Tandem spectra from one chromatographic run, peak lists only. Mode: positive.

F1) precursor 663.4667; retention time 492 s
Dominant: m/z 663.4664
Minor: m/z 622.0313

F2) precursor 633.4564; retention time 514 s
Dominant: m/z 633.4575

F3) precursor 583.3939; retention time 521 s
Dominant: m/z 583.3958
Minor: m/z 447.2926

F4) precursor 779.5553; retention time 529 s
Dominant: m/z 779.5521
Trace: m/z 184.0697

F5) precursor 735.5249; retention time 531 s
Dominant: m/z 735.5234
Trace: m/z 184.0716

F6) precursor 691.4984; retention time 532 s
Dominant: m/z 691.4988
Trace: m/z 691.3884

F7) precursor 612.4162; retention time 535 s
Dominant: m/z 612.4177
Minor: m/z 447.2956

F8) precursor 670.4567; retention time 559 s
Dominant: m/z 670.4568
Minor: m/z 622.0244,667.4058

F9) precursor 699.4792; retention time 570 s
Dominant: m/z 699.4782
Minor: m/z 157.1025
Trace: m/z 447.2958

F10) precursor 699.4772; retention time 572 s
Dominant: m/z 699.4774
Trace: m/z 311.2962,371.2397,389.2431

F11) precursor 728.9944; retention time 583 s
Dominant: m/z 729.0005
Minor: m/z 447.2929,727.4753

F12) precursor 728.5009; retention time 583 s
Dominant: m/z 728.4998
Minor: m/z 389.2567

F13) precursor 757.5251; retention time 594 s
Dominant: m/z 757.5204
Minor: m/z 447.2898,755.4587
Trace: m/z 186.1234

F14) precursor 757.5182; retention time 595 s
Dominant: m/z 757.5191
Minor: m/z 755.4415
Trace: m/z 117.0920,447.2984,505.3368,563.3826

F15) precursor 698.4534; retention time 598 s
Dominant: m/z 698.4504
Minor: m/z 87.0461,675.4472,675.9463

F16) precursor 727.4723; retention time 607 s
Dominant: m/z 727.4724
Minor: m/z 704.4680
Trace: m/z 200.1221,417.2553,475.2894,704.9683

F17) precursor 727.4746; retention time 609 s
Dominant: m/z 727.4718
Minor: m/z 87.0452,200.1186,417.2424,704.4713,704.9689

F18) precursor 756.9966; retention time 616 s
Dominant: m/z 756.9962
Minor: m/z 284.8008,417.2520,733.4903,733.9916,755.4579

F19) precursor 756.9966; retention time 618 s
Dominant: m/z 756.9977
Minor: m/z 733.4931,755.4609
Trace: m/z 87.0427,284.8159,475.2910,733.9745,734.5170

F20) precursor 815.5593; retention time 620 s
Dominant: m/z 815.5621
Trace: m/z 117.0920,175.1357,186.1237,389.2390,447.2885,505.3445,563.3857,621.4166,679.4588,737.5030

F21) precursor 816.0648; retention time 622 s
Dominant: m/z 816.0624
Minor: m/z 814.5571
Trace: m/z 284.8194,447.2966,505.3321,563.3814,621.4186

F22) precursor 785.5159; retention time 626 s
Dominant: m/z 785.5165
Minor: m/z 87.0461
Trace: m/z 229.1415,284.8156,475.2994,591.3687,649.4139,763.0089

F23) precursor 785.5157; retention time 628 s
Dominant: m/z 785.5175
Minor: m/z 475.2846,762.5134
Trace: m/z 184.0738,190.9031,200.1221,533.3363,591.3778,762.9891,765.5034

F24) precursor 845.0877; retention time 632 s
Dominant: m/z 845.0859
Minor: m/z 843.5688
Trace: m/z 175.1396,186.1263,233.1750,244.1669,389.2555,447.2927,505.3371,563.3693,621.4177,679.4689,737.4975,795.5543

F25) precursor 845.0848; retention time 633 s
Dominant: m/z 845.0846
Minor: m/z 843.5711
Trace: m/z 99.0804,117.0904,186.1217,284.8201,389.2512,447.2948,505.3389,563.3763,621.4222,679.4563,680.4625,737.5036,795.5522

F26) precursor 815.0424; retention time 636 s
Dominant: m/z 815.0375
Trace: m/z 284.8105,417.2416,475.2881,533.3373,591.3735,649.4156,707.4615,765.5020,791.5329

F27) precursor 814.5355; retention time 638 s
Dominant: m/z 814.5376
Minor: m/z 649.4127
Trace: m/z 87.0454,157.1233,475.2895,591.3774,707.4515,791.5286,792.0312

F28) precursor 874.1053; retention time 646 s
Dominant: m/z 874.1033
Minor: m/z 872.5781
Trace: m/z 175.1336,186.1254,233.1814,389.2555,447.2919,505.3280,563.3793,621.4175,679.4740,737.5009,843.5695,854.6194

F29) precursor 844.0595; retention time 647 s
Dominant: m/z 844.0573
Minor: m/z 533.3291,649.4102
Trace: m/z 87.0458,157.1217,200.1214,417.2472,475.2829,765.4943,766.5244,820.5573,841.0847

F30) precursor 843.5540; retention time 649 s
Dominant: m/z 843.5562
Minor: m/z 87.0443,475.2906,591.3732,707.4568,820.5661
Trace: m/z 417.2443,533.3316,821.0374

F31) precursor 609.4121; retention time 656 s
Dominant: m/z 609.4120
Minor: m/z 280.2675,310.3086,447.2852

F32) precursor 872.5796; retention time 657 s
Dominant: m/z 872.5773
Minor: m/z 707.4631
Trace: m/z 99.0795,157.1222,190.9007,475.2901,533.3316,591.3658,649.4160,765.5053,766.4932,823.5388,850.0657,870.1073

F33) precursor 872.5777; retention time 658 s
Dominant: m/z 872.5798
Minor: m/z 475.2953,591.3726
Trace: m/z 319.2027,417.2477,476.2950,533.3331,534.3278,649.4119,707.4547,765.4838,823.5432

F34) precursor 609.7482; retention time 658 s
Dominant: m/z 609.7473
Trace: m/z 117.0921,282.3142,308.2877,389.2549,438.8041

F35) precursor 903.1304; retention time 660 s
Dominant: m/z 903.1285
Minor: m/z 901.6052
Trace: m/z 117.0920,157.1231,233.1793,313.2024,505.3379,563.3798,679.4744,737.5042,738.4976,795.5460

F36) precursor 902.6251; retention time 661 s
Dominant: m/z 902.6218
Minor: m/z 679.4592
Trace: m/z 621.4187,737.5137,853.6021

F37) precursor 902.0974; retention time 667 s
Dominant: m/z 902.1031
Minor: m/z 649.4166
Trace: m/z 87.0447,175.1313,258.1616,261.1678,359.2022,417.2532,475.2877,533.3438,591.3727,592.3799,650.4003,707.4592,765.5068,823.5339,824.5456,899.1066,899.6143

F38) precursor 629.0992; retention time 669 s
Dominant: m/z 629.0944
Minor: m/z 117.0908

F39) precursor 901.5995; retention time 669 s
Dominant: m/z 901.5976
Minor: m/z 591.3813,765.5056,899.1257
Trace: m/z 87.0435,99.0774,200.1262,533.3303,649.4053,707.4681,708.4639,823.5347,881.5781

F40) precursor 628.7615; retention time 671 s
Dominant: m/z 628.7594
Trace: m/z 273.1877,409.2712,505.3434,563.3829,621.4175,625.3839

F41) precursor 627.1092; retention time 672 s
Dominant: m/z 624.0364
Major: m/z 625.0374
Minor: m/z 313.2020,380.2355,389.2532,409.2631,496.3250,525.3485,542.0139,563.3722,623.0314,623.9710,624.3858,625.3038,625.4001

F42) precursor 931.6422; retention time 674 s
Dominant: m/z 931.6435
Minor: m/z 679.4641
Trace: m/z 87.0412,417.2433,447.2932,475.2930,563.3781,591.3892,795.5360,853.5909,929.6712

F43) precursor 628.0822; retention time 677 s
Dominant: m/z 628.0796
Minor: m/z 157.1181,176.0666,585.5266,625.0351,625.3876,626.3220,626.4037

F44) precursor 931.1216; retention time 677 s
Dominant: m/z 931.1220
Trace: m/z 157.1202,417.2500,475.2901,533.3162,649.4111,707.4554,765.5040,928.1392,928.6594

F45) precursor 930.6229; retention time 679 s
Dominant: m/z 930.6233
Minor: m/z 475.2906
Trace: m/z 87.0477,117.0899,157.1225,591.3764,649.4136,707.4625,765.4990,823.5414,908.6224,928.1347,928.6447

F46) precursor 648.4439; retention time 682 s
Dominant: m/z 648.4424
Minor: m/z 135.0041,380.7452

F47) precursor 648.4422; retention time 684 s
Dominant: m/z 648.4444
Trace: m/z 135.0040,380.7521,467.3141

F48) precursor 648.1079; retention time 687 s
Dominant: m/z 648.1050
Trace: m/z 380.7474,389.2520,438.2985,447.2976,467.3154,481.3060,496.3330,505.3353,525.3540,563.3826,613.0735,621.4150,632.0909

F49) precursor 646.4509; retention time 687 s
Dominant: m/z 176.0669,389.2550,409.2645,438.2943,563.3797,621.4177
Major: m/z 447.2898,568.8733

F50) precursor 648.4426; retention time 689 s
Dominant: m/z 648.4424
Trace: m/z 117.0898,447.2961,448.2985,467.3242,505.3301,525.3442,563.3841,621.4229,632.0850,632.4230,632.7714

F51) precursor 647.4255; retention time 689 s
Dominant: m/z 647.4249
Minor: m/z 313.2039,331.2164,417.2482,505.3344,632.4271
Trace: m/z 380.7549,409.7757,438.2879,481.3123,496.3307,621.4197

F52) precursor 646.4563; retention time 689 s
Dominant: m/z 632.0917
Major: m/z 87.0452,157.1012,157.1237,184.8914,380.2538,409.2686,438.2801,447.2997,467.3067,475.2838,496.3327,496.8267,505.3294,533.3352,563.3699,621.4267,632.4180,632.7647

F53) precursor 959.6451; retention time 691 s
Dominant: m/z 959.6395
Minor: m/z 417.2489,591.3707,823.5375
Trace: m/z 475.2834,649.4055,679.4621,707.4661,957.1592

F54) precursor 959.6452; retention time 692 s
Dominant: m/z 959.6411
Minor: m/z 200.1217,765.4980,957.1648
Trace: m/z 215.1652,258.1602,417.2475,475.2961,591.3860,649.4130

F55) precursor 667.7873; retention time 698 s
Dominant: m/z 667.7890
Minor: m/z 135.0009,311.2995,651.4382,652.1149
Trace: m/z 132.9910,158.9678,351.2182,651.7742

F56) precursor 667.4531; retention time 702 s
Dominant: m/z 667.4542
Trace: m/z 132.9876,135.0035,176.0683,311.2963,380.2447,389.2505,417.2471,438.2846,447.2946,452.2838,475.2914,481.8122,510.8217,563.3836,651.4421,651.7722,652.0920,652.4478

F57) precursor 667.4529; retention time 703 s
Dominant: m/z 667.4521
Trace: m/z 117.0915,135.0041,160.0319,162.0506,380.2472,389.2504,394.2440,409.2610,409.7709,417.2499,423.2629,438.2930,496.8332,505.3351,533.3255,563.3724,583.3895,621.4212,651.4341,651.7733,665.5289

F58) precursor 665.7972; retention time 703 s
Dominant: m/z 135.0062,186.1265,438.2908,447.2974,475.2923,651.4371
Major: m/z 175.1377,313.1952,371.2446,389.2508,438.7902,452.2867,458.3045,467.3117,533.3290,563.3951,651.7789

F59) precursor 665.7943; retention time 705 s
Dominant: m/z 226.9530,380.2454,447.2891,621.4178,651.4388,651.7711
Major: m/z 409.2646,438.2937,452.7855,496.3275,563.3681

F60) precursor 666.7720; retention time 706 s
Dominant: m/z 666.7727
Minor: m/z 135.0024,351.2258,380.2411,389.2502,409.2641,438.2855,438.7878,447.2913,467.3078,467.8169,495.2681,496.3340,525.3516,663.9457

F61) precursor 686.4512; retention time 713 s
Dominant: m/z 686.4517
Minor: m/z 135.0027,670.7750,671.1159,683.4430
Trace: m/z 423.2668,452.2814,568.3762,671.4550

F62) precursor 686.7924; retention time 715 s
Dominant: m/z 686.7912
Minor: m/z 475.2895,670.7798,671.1133
Trace: m/z 135.0040,162.0507,176.0630,417.2349,683.4396

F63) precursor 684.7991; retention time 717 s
Dominant: m/z 452.2909,533.3271,671.1196
Major: m/z 134.0172,423.2628,451.7859,475.2896,539.3473,559.5303,670.7922,671.4578

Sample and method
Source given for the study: food fermentation metagenome
Acquired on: maXis
Preparation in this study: Standard ethanol extraction; C18 reversed-phase UHPLC on a Bruker maXis Impact, positive polarity LC-MS/MS.
Food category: Cheese_blend_of_milks_soft_bloomy
Material: bloomy cheese
Method: C18 RP-UHPLC, positive, maXis Impact
Extract: ethanol
Data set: GFOP - Food - Plate7 cheese
